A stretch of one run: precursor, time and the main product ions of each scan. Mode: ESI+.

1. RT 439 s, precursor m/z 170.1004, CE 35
61.9744 <9.8%> 63.0896 <9.7%> 80.0671 <10.8%> 80.9981 <9.8%> 103.9613 <9.7%> 111.9992 <10.0%> 113.8802 <11.2%> 122.0130 <9.7%> 123.1464 <9.3%> 170.0998 <100.0%>

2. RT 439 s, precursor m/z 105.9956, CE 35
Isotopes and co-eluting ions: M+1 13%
51.0691 <73.9%> 55.0004 <85.2%> 55.3545 <100.0%> 64.7451 <94.9%> 71.1573 <77.1%> 95.2320 <81.9%> 97.7468 <86.5%>

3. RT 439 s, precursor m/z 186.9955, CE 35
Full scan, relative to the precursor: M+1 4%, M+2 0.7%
45.9168 <62.1%> 104.1279 <56.7%> 106.9962 <100.0%> 130.0906 <67.0%>

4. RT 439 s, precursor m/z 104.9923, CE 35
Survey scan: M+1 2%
43.6841 <31.7%> 46.4583 <44.4%> 64.0155 <100.0%> 69.2446 <39.2%> 88.5797 <34.6%> 89.5990 <39.3%> 99.9365 <31.9%> 102.5931 <35.7%>

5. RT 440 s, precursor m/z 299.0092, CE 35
104.9919 <1.8%> 135.0023 <100.0%>

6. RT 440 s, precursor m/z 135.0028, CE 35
40.3487 <49.5%> 43.4515 <50.0%> 49.2652 <51.7%> 50.7250 <75.6%> 62.9815 <100.0%> 63.6330 <49.7%> 66.3118 <50.8%> 69.1596 <54.0%> 95.7630 <50.0%> 121.7807 <64.6%>

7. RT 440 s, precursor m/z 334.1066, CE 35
128.9536 <1.4%> 169.9856 <98.4%> 170.1001 <100.0%> 251.9888 <2.1%>

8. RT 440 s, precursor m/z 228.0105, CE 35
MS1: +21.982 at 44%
104.9920 <100.0%>

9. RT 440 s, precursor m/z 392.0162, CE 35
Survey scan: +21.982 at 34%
87.9768 <3.3%> 104.9921 <100.0%> 185.0046 <7.8%> 186.9951 <50.0%> 206.9863 <3.1%> 249.9921 <1.1%> 268.9982 <18.4%>

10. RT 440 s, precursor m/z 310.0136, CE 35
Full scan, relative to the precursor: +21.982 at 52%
87.9767 <1.1%> 104.9921 <100.0%> 186.9952 <16.4%>

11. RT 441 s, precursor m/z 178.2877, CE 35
53.0350 <84.5%> 83.0153 <100.0%> 92.8576 <90.2%> 114.1468 <98.1%>

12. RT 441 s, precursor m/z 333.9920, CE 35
169.9857 <100.0%> 170.1001 <49.7%> 251.9889 <1.8%>

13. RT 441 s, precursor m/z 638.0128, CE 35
104.9921 <80.7%> 105.9955 <1.2%> 185.0043 <2.7%> 186.9951 <85.0%> 187.9987 <2.3%> 206.9862 <1.4%> 268.9980 <100.0%> 270.0013 <4.8%> 331.9948 <1.3%> 351.0009 <5.3%> 433.0036 <14.7%> 434.0069 <1.9%> 515.0065 <3.9%>

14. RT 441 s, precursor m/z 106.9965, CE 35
43.0371 <85.6%> 44.0130 <100.0%> 49.0639 <90.3%> 95.1326 <88.3%>

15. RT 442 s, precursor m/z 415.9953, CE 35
104.9919 <1.4%> 169.9853 <100.0%> 170.0998 <21.5%> 251.9883 <13.2%> 333.9914 <3.3%>

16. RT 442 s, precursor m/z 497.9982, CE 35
104.9919 <2.8%> 169.9853 <100.0%> 170.0997 <30.7%> 186.9948 <1.2%> 251.9883 <20.2%> 252.1027 <1.2%> 333.9911 <12.1%> 334.1057 <3.8%>

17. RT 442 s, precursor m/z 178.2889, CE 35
43.5117 <68.4%> 44.2449 <63.8%> 46.1257 <63.1%> 47.4994 <57.7%> 54.8398 <73.8%> 57.2327 <66.7%> 58.5705 <61.4%> 91.0540 <83.4%> 113.7858 <57.4%> 115.6036 <62.5%> 127.0079 <57.0%> 127.8245 <64.8%> 149.5929 <84.4%> 149.6045 <100.0%> 149.6166 <97.1%> 149.6306 <71.3%> 149.6402 <69.6%> 161.7107 <67.5%>

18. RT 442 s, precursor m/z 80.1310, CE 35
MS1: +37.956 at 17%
42.0416 <10.2%> 44.0462 <39.8%> 48.0744 <4.3%> 58.0697 <4.9%> 60.0743 <28.0%> 61.0915 <9.8%> 61.9541 <2.6%> 62.0884 <100.0%>

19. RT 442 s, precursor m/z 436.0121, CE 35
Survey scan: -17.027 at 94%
104.9919 <100.0%> 105.9952 <33.2%> 106.9962 <24.5%> 110.0118 <11.4%> 139.1821 <11.4%> 186.9953 <24.4%> 187.9982 <14.5%> 188.9996 <24.3%> 190.0021 <17.4%> 256.1241 <12.5%> 267.3340 <12.2%> 272.0055 <21.0%> 332.2402 <12.2%> 432.3059 <13.6%>

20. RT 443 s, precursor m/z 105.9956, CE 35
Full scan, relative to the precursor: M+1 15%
53.0260 <93.9%> 84.9306 <100.0%> 85.9197 <99.9%> 102.0602 <91.8%>

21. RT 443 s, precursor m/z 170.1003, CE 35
68.0492 <13.4%> 83.0301 <11.6%> 111.0913 <25.9%> 128.9533 <15.1%> 170.0998 <100.0%>

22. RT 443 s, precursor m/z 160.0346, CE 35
55.0541 <24.5%> 63.0107 <21.8%> 104.9461 <22.8%> 130.1586 <22.0%> 160.0340 <100.0%>

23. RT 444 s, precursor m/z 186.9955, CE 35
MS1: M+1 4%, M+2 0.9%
104.9918 <100.0%> 146.0185 <1.2%>

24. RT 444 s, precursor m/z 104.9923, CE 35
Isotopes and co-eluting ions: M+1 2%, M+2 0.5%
49.2031 <23.7%> 49.2846 <19.3%> 64.0154 <100.0%> 69.8307 <21.8%> 73.4704 <23.1%> 73.4872 <23.5%> 76.8349 <24.6%> 84.8799 <20.8%> 92.3053 <24.9%>

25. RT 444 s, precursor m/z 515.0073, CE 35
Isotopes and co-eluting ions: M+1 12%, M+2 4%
104.9922 <100.0%> 186.9953 <79.6%> 268.9983 <90.3%> 351.0012 <1.3%>

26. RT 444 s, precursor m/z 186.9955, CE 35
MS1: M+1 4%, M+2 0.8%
45.8298 <37.8%> 50.7259 <32.3%> 59.8513 <33.1%> 62.2326 <29.4%> 72.3347 <31.3%> 72.7172 <34.6%> 104.9918 <100.0%> 105.9952 <97.8%> 158.9433 <32.2%> 178.2836 <67.5%> 178.2924 <80.1%>

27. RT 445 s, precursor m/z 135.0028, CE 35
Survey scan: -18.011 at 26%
50.7265 <100.0%> 62.9814 <73.8%> 68.1745 <83.6%> 70.3631 <69.8%> 79.4253 <83.6%> 81.8707 <65.6%> 82.0475 <61.7%> 95.6370 <68.9%> 120.4182 <60.9%>

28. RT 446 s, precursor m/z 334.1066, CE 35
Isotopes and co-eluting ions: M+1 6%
104.9919 <1.7%> 128.9533 <3.7%> 169.9856 <7.0%> 170.1001 <100.0%>

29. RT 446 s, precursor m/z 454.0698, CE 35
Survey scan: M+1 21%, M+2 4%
62.9816 <5.3%> 104.9921 <12.5%> 116.9921 <10.2%> 118.9714 <1.4%> 119.0078 <1.5%> 126.9741 <1.7%> 132.9870 <2.4%> 159.0026 <1.8%> 160.9819 <2.0%> 162.9976 <1.5%> 180.9847 <3.9%> 196.0343 <100.0%> 221.0031 <26.1%> 242.9850 <1.9%> 372.0659 <41.4%>

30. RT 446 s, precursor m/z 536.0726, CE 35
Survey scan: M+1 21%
62.9816 <4.7%> 104.9922 <12.2%> 116.9921 <9.9%> 118.9714 <1.2%> 119.0078 <1.2%> 126.9741 <2.8%> 132.9871 <2.3%> 140.9898 <1.5%> 159.0013 <2.5%> 160.9820 <1.9%> 162.9977 <1.3%> 180.9847 <7.2%> 196.0344 <100.0%> 202.9924 <1.0%> 208.9771 <1.1%> 221.0032 <30.6%> 222.9929 <2.2%> 241.0032 <1.0%> 242.9850 <3.0%> 324.9881 <2.3%> 372.0660 <95.3%> 394.0480 <1.6%> 476.0506 <1.2%>

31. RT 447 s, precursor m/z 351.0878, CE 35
104.9920 <100.0%> 174.0524 <1.2%> 175.0556 <1.5%> 186.9951 <44.4%> 268.9984 <4.0%>

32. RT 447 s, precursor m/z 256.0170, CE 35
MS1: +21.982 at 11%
45.0333 <7.0%> 60.0806 <3.6%> 62.9815 <9.6%> 76.0835 <2.4%> 89.0595 <4.7%> 104.9920 <9.5%> 170.1692 <2.3%> 174.0135 <100.0%> 180.0014 <2.4%> 195.9955 <9.9%>

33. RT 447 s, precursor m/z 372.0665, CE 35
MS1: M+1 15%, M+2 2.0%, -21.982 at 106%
62.9815 <12.8%> 104.9920 <26.0%> 105.9953 <3.2%> 106.1280 <2.7%> 116.9919 <16.4%> 117.9953 <5.2%> 119.0082 <3.8%> 120.9867 <3.5%> 142.1210 <2.5%> 161.9852 <3.3%> 196.0343 <86.9%> 197.0377 <100.0%> 221.0033 <20.4%> 222.0066 <11.3%> 238.1694 <2.8%>

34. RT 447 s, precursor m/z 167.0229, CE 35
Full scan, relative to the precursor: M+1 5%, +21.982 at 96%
44.0493 <1.6%> 62.9814 <100.0%> 121.0836 <1.9%> 126.1360 <2.9%> 167.0223 <5.0%>

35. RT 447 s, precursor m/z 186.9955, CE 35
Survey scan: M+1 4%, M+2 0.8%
47.2612 <13.7%> 51.1588 <10.8%> 55.1703 <12.4%> 57.7607 <10.5%> 59.6789 <13.1%> 62.9814 <100.0%> 64.7295 <14.0%> 73.5922 <11.5%> 80.6647 <12.6%> 109.6353 <11.3%> 118.9389 <11.4%> 136.6855 <13.8%> 176.4320 <14.1%> 178.2860 <64.7%>

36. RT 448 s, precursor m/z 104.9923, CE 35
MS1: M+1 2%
51.0062 <25.5%> 58.0381 <23.7%> 64.0155 <100.0%> 93.8947 <22.7%> 95.0485 <24.9%>

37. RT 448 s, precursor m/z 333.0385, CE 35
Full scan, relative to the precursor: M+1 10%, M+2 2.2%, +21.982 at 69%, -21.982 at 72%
62.9815 <8.4%> 167.0224 <2.8%> 189.0043 <100.0%> 228.9969 <16.1%> 333.0378 <2.8%>

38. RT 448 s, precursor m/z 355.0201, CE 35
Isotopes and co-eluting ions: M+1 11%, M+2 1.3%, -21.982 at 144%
62.9815 <2.4%> 189.0046 <100.0%> 191.0091 <1.7%> 355.0205 <9.3%>

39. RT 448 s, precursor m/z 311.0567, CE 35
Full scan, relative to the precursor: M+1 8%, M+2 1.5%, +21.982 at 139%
62.9815 <5.1%> 104.9920 <5.3%> 105.9954 <1.9%> 167.0226 <2.5%> 187.9984 <1.3%> 189.0046 <100.0%>

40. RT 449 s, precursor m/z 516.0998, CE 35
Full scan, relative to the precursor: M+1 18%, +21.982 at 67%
62.9816 <4.1%> 104.9922 <48.2%> 105.9955 <6.9%> 116.9922 <10.1%> 118.9714 <1.1%> 119.0079 <1.5%> 120.9870 <1.1%> 132.9871 <2.3%> 159.0026 <2.1%> 160.9820 <2.0%> 162.9976 <1.7%> 167.0228 <1.7%> 180.9847 <1.2%> 184.9800 <1.3%> 186.9953 <22.0%> 187.9986 <16.5%> 189.0047 <67.6%> 196.0344 <100.0%> 221.0032 <31.7%> 268.9984 <20.5%> 270.0017 <22.2%> 271.0077 <35.7%> 352.0038 <1.6%> 353.0105 <6.4%> 372.0661 <96.9%> 435.0132 <1.2%> 516.0992 <2.1%>

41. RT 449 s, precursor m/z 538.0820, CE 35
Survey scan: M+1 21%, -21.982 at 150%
62.9816 <2.0%> 104.9921 <4.2%> 116.9921 <3.1%> 128.9534 <1.9%> 189.0046 <100.0%> 196.0342 <50.4%> 221.0031 <11.3%> 228.9973 <1.1%> 271.0077 <17.3%> 283.0076 <8.1%> 285.0234 <1.7%> 362.0498 <12.9%> 372.0659 <22.5%> 387.0187 <1.6%> 538.0810 <9.7%>

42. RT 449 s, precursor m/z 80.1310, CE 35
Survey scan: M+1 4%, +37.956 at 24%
42.0416 <9.4%> 44.0462 <32.0%> 45.0522 <2.2%> 48.0744 <3.1%> 53.0460 <2.5%> 55.0786 <2.8%> 58.0696 <3.5%> 60.0743 <29.8%> 61.0916 <6.3%> 62.0884 <100.0%>

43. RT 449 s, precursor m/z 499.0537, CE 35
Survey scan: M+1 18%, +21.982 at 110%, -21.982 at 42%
62.9815 <8.5%> 102.0990 <1.4%> 104.9917 <1.9%> 108.9062 <1.3%> 110.1430 <1.2%> 128.9531 <2.8%> 167.0223 <42.4%> 170.0999 <18.0%> 171.1032 <7.2%> 187.9984 <1.3%> 189.0044 <100.0%> 206.8631 <1.4%> 230.9734 <1.2%> 242.2543 <1.2%> 252.9662 <1.4%> 335.1097 <3.2%> 354.9941 <2.8%> 355.0197 <94.6%> 355.0457 <2.2%> 367.4167 <1.4%> 379.8322 <1.2%> 395.0112 <1.7%> 433.7149 <1.3%> 499.0533 <4.3%>

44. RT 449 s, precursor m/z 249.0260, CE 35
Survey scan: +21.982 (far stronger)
62.9815 <77.7%> 98.9713 <2.7%> 124.9110 <3.1%> 167.0226 <57.7%> 189.0046 <100.0%> 229.7632 <3.3%>

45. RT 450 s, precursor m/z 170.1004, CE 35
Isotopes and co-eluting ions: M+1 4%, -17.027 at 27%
48.0541 <14.8%> 62.9816 <18.4%> 68.0491 <35.5%> 70.0649 <59.2%> 111.0913 <34.7%> 113.8838 <15.3%> 128.8329 <16.3%> 128.9532 <38.0%> 170.0999 <100.0%>

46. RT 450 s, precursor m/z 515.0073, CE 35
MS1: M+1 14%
104.9920 <98.9%> 186.9950 <81.9%> 268.9980 <100.0%> 351.0006 <1.6%>

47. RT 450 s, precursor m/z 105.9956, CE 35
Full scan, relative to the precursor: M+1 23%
45.0333 <57.4%> 58.9047 <44.3%> 64.0025 <46.1%> 66.0013 <55.0%> 70.0648 <100.0%> 81.0968 <49.9%> 83.0419 <46.8%> 88.0754 <78.2%>

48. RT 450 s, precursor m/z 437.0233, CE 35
60.0049 <1.8%> 63.9110 <2.2%> 68.0516 <2.1%> 86.0269 <1.9%> 104.0582 <1.9%> 104.9923 <2.5%> 128.9533 <9.6%> 186.9382 <2.4%> 188.9457 <2.0%> 189.0047 <100.0%> 190.0082 <5.8%> 191.0093 <12.6%> 239.8789 <2.1%> 247.3046 <2.2%> 271.0078 <4.2%> 273.0122 <6.6%> 284.9523 <2.0%> 355.0208 <25.6%> 358.9966 <1.9%>

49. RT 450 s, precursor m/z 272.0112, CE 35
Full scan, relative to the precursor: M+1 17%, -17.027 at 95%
62.9967 <16.9%> 104.9920 <69.9%> 105.9951 <25.4%> 106.9964 <19.8%> 107.9666 <31.2%> 160.9615 <20.0%> 175.9232 <16.9%> 189.0044 <53.7%> 190.0076 <100.0%> 199.1120 <19.3%> 204.8369 <19.2%> 235.9906 <21.0%>

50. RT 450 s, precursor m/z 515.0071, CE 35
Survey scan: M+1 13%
104.9919 <29.0%> 105.9953 <2.6%> 106.9961 <5.2%> 128.9530 <11.9%> 186.9950 <19.7%> 187.9984 <4.7%> 189.0043 <100.0%> 222.1134 <1.1%> 268.9979 <18.4%> 270.0012 <4.0%> 271.0067 <75.2%> 292.9595 <2.6%> 353.0099 <11.9%> 435.0134 <2.5%>

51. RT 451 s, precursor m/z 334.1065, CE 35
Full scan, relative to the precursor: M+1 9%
104.9920 <2.8%> 128.9533 <6.5%> 169.9857 <4.7%> 170.1001 <100.0%>

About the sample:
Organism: Homo sapiens
Instrument: Thermo Orbitrap Fusion Lumos Tribrid
Clinical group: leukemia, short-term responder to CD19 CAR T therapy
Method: HILIC positive
Treatment: CD19 CAR T cell therapy
Material: bone marrow serum
Time: day 28 after CAR T infusion
Sample: outcome: Short term responders
Dataset: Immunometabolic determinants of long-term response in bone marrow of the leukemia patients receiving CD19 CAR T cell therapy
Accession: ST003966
